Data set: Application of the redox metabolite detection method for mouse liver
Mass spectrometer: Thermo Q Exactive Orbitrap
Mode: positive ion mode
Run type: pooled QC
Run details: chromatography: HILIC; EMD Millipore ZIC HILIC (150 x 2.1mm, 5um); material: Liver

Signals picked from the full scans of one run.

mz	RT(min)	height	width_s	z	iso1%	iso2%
208.191	3.63	3.9e4	329	-	-	-
809.740	3.63	3.4e4	124	-	-	-
231.134	3.63	2.4e4	15	-	-	-
496.938	3.67	6.5e4	34	-	-	-
167.081	3.67	6.1e4	21	-	-	-
735.571	3.67	3.9e4	47	-	-	-
319.138	3.67	3.5e4	13	-	-	-
84.285	3.67	2.8e4	21	-	-	-
329.159	3.67	2.6e4	21	-	-	-
149.071	3.67	2.3e4	9	-	-	-
830.904	3.70	6.7e4	32	-	-	-
818.930	3.70	6.0e4	26	-	-	-
142.086	3.70	5.7e4	18	-	-	-
404.236	3.70	4.9e4	64	-	-	-
516.980	3.70	3.1e4	24	-	-	-
138.055	3.70	2.6e4	13	-	-	-
663.452	3.70	2.6e4	15	-	-	-
346.310	3.70	2.2e4	10	-	-	-
730.165	3.72	3.4e4	34	-	-	-
168.138	3.72	3.0e4	28	-	-	-
141.139	3.72	2.3e4	13	-	-	-
377.145	3.75	9.1e4	22	-	-	-
418.990	3.75	3.5e4	21	-	-	-
138.091	3.75	2.8e4	9	-	-	-
425.364	3.75	2.7e4	24	-	-	-
338.341	3.75	2.4e4	21	-	-	-
421.959	3.77	8.2e4	28	-	-	-
297.144	3.77	3.6e4	26	-	-	-
240.102	3.80	2.9e4	15	-	-	-
811.755	3.80	2.8e4	9	-	-	-
113.071	3.82	1.3e5	16	-	-	-
236.059	3.82	3.9e4	148	-	-	-
334.338	3.85	3.0e4	9	-	-	-
127.112	3.85	2.7e4	10	-	-	-
188.129	3.85	2.6e4	16	-	-	-
118.068	3.85	2.5e4	25	-	-	-
378.968	3.87	6.6e4	18	-	-	-
473.320	3.87	5.3e4	12	-	-	-
422.337	3.87	4.6e4	145	-	-	-
475.953	3.87	4.2e4	41	-	-	-
361.221	3.87	3.0e4	21	-	-	-
155.081	3.87	2.9e4	12	-	-	-
459.974	3.87	2.8e4	13	-	-	-
832.583	3.87	2.6e4	16	-	-	-
183.102	3.87	2.5e4	15	-	-	-
413.977	3.89	5.2e4	15	-	-	-
758.220	3.89	3.5e4	30	-	-	-
257.076	3.89	3.4e4	15	-	-	-
179.064	3.89	3.2e4	12	-	-	-
336.105	3.89	3.1e4	31	-	-	-
319.284	3.89	2.8e4	10	-	-	-
490.400	3.89	2.7e4	19	-	-	-
118.123	3.92	1.2e5	19	-	-	-
425.287	3.92	5.1e4	34	-	-	-
600.468	3.92	3.4e4	21	-	-	-
135.080	3.92	2.9e4	18	-	-	-
733.554	3.92	2.7e4	12	-	-	-
898.781	3.92	2.5e4	10	-	-	-
229.086	3.92	2.4e4	10	-	-	-
236.113	3.92	2.3e4	13	-	-	-
90.548	3.94	7.2e4	29	-	-	-
90.546	3.94	5.1e4	29	-	-	-
782.721	3.94	3.6e4	102	-	-	-
378.357	3.94	3.6e4	106	-	-	-
752.513	3.94	3.2e4	46	-	-	-
874.898	3.94	2.8e4	22	-	-	-
90.659	3.94	2.5e4	12	-	-	-
249.206	3.94	2.4e4	9	-	-	-
189.123	3.97	9.7e4	34	-	-	-
219.134	3.97	6.7e4	30	-	-	-
901.803	3.97	5.6e4	48	-	-	-
533.387	3.97	4.5e4	216	-	-	-
211.169	3.97	3.7e4	145	-	-	-
287.221	3.97	3.3e4	16	-	-	-
448.350	3.97	2.8e4	28	-	-	-
384.253	3.97	2.4e4	12	-	-	-
483.408	3.97	2.3e4	19	-	-	-
416.214	3.97	2.1e4	9	-	-	-
144.175	3.97	2.1e4	6	-	-	-
212.103	3.99	8.2e4	24	-	-	-
588.446	3.99	5.2e4	183	-	-	-
355.284	3.99	4.9e4	38	-	-	-
332.999	3.99	3.2e4	305	-	-	-
789.615	3.99	3.1e4	15	-	-	-
595.957	3.99	2.9e4	26	-	-	-
626.534	3.99	2.6e4	36	-	-	-
237.169	4.02	4.5e4	172	-	-	-
426.210	4.02	4.3e4	94	-	-	-
410.186	4.02	4.0e4	136	-	-	-
482.272	4.02	2.3e4	15	-	-	-
354.124	4.04	4.6e4	167	-	-	-
169.122	4.04	3.9e4	311	-	-	-
149.013	4.04	3.4e4	65	-	-	-
535.265	4.04	3.3e4	79	-	-	-
141.139	4.04	2.1e4	16	-	-	-
630.048	4.07	5.7e4	18	-	-	-
195.088	4.07	2.6e4	18	-	-	-
300.201	4.07	2.3e4	9	-	-	-
235.153	4.07	2.0e4	7	-	-	-
347.101	4.09	7.9e4	24	-	-	-
444.331	4.09	7.2e4	230	-	-	-
740.674	4.09	4.3e4	77	-	-	-
657.584	4.09	3.7e4	183	-	-	-
205.137	4.09	3.7e4	96	-	-	-
797.740	4.09	3.6e4	72	-	-	-
872.767	4.09	2.7e4	46	-	-	-
848.768	4.12	9.8e4	58	-	-	-
488.300	4.12	5.2e4	60	-	-	-
907.848	4.12	4.2e4	65	-	-	-
452.394	4.12	4.0e4	123	-	-	-
369.351	4.12	3.6e4	42	-	-	-
370.431	4.12	3.5e4	157	-	-	-
245.113	4.12	3.4e4	15	-	-	-
422.383	4.12	3.2e4	37	-	-	-
496.420	4.12	2.9e4	65	-	-	-
198.112	4.12	2.7e4	12	-	-	-
658.509	4.12	2.7e4	30	-	-	-
277.237	4.12	2.6e4	10	-	-	-
122.060	4.12	2.4e4	18	-	-	-
174.112	4.12	2.3e4	10	-	-	-
852.797	4.14	6.1e4	75	-	-	-
795.724	4.14	3.3e4	159	-	-	-
142.086	4.14	3.1e4	35	-	-	-
240.180	4.14	2.5e4	13	-	-	-
708.511	4.14	2.3e4	6	-	-	-
417.376	4.14	2.3e4	13	-	-	-
862.783	4.17	6.3e4	34	-	-	-
546.463	4.17	6.2e4	52	-	-	-
260.160	4.17	5.0e4	28	-	-	-
768.705	4.17	4.3e4	73	-	-	-
577.413	4.17	4.0e4	266	-	-	-
269.100	4.17	3.5e4	13	-	-	-
296.135	4.17	3.3e4	14	-	-	-
230.175	4.17	2.6e4	12	-	-	-
251.077	4.19	1.2e5	16	-	-	-
217.118	4.19	1.2e5	21	-	-	-
456.917	4.19	9.4e4	35	-	-	-
932.859	4.19	7.4e4	66	-	-	-
836.768	4.19	7.4e4	73	-	-	-
858.896	4.19	6.1e4	23	-	-	-
766.690	4.19	3.7e4	121	-	-	-
846.752	4.19	3.3e4	69	-	-	-
215.103	4.19	2.8e4	44	-	-	-
169.086	4.19	2.6e4	21	-	-	-
249.206	4.19	2.6e4	9	-	-	-
823.757	4.22	5.9e4	148	-	-	-
838.782	4.22	5.1e4	69	1	62	-
169.170	4.22	4.8e4	93	-	-	-
444.308	4.22	3.6e4	27	-	-	-
444.404	4.22	2.9e4	20	-	-	-
225.087	4.22	2.6e4	9	-	-	-
436.304	4.22	2.5e4	9	-	-	-
439.381	4.22	2.3e4	23	-	-	-
865.802	4.24	4.0e4	56	-	-	-
811.756	4.24	3.6e4	59	-	-	-
116.071	4.24	2.4e4	25	-	-	-
220.177	4.24	2.3e4	11	-	-	-
465.376	4.27	8.4e4	230	-	-	-
358.201	4.27	4.8e4	111	-	-	-
362.211	4.27	4.5e4	156	-	-	-
169.134	4.27	4.1e4	119	-	-	-
477.397	4.27	4.0e4	177	-	-	-
853.802	4.27	3.8e4	51	-	-	-
242.284	4.27	3.0e4	163	-	-	-
273.253	4.27	2.6e4	27	-	-	-
170.165	4.27	2.4e4	6	-	-	-
294.263	4.27	2.3e4	9	-	-	-
374.062	4.29	7.6e4	113	-	-	-
837.771	4.29	4.9e4	138	-	-	-
280.105	4.29	3.4e4	261	-	-	-
202.107	4.29	3.2e4	18	-	-	-
332.005	4.29	2.9e4	24	-	-	-
115.075	4.29	2.6e4	14	-	-	-
144.175	4.32	2.9e4	9	-	-	-
835.756	4.32	2.5e4	18	-	-	-
376.059	4.32	2.3e4	12	-	-	-
275.258	4.34	4.6e4	233	-	-	-
242.100	4.34	4.1e4	18	-	-	-
792.705	4.34	3.7e4	57	-	-	-
139.075	4.34	2.6e4	6	-	-	-
180.159	4.34	2.5e4	20	-	-	-
188.129	4.34	2.5e4	23	-	-	-
220.199	4.34	2.5e4	14	-	-	-
462.925	4.37	5.8e4	29	-	-	-
489.360	4.37	4.4e4	36	-	-	-
125.096	4.37	3.2e4	107	-	-	-
806.721	4.37	2.9e4	55	-	-	-
931.851	4.39	1.2e5	62	-	-	-
364.136	4.39	4.4e4	155	-	-	-
251.046	4.39	4.1e4	224	-	-	-
892.830	4.39	3.4e4	18	-	-	-
317.149	4.39	3.1e4	36	-	-	-
117.139	4.39	2.9e4	30	-	-	-
713.647	4.39	2.9e4	8	-	-	-
239.128	4.39	2.9e4	18	-	-	-
934.873	4.39	2.8e4	38	-	-	-
170.117	4.39	2.6e4	44	-	-	-
361.222	4.39	2.6e4	29	-	-	-
880.826	4.42	4.6e4	65	-	-	-
200.164	4.42	4.3e4	209	-	-	-
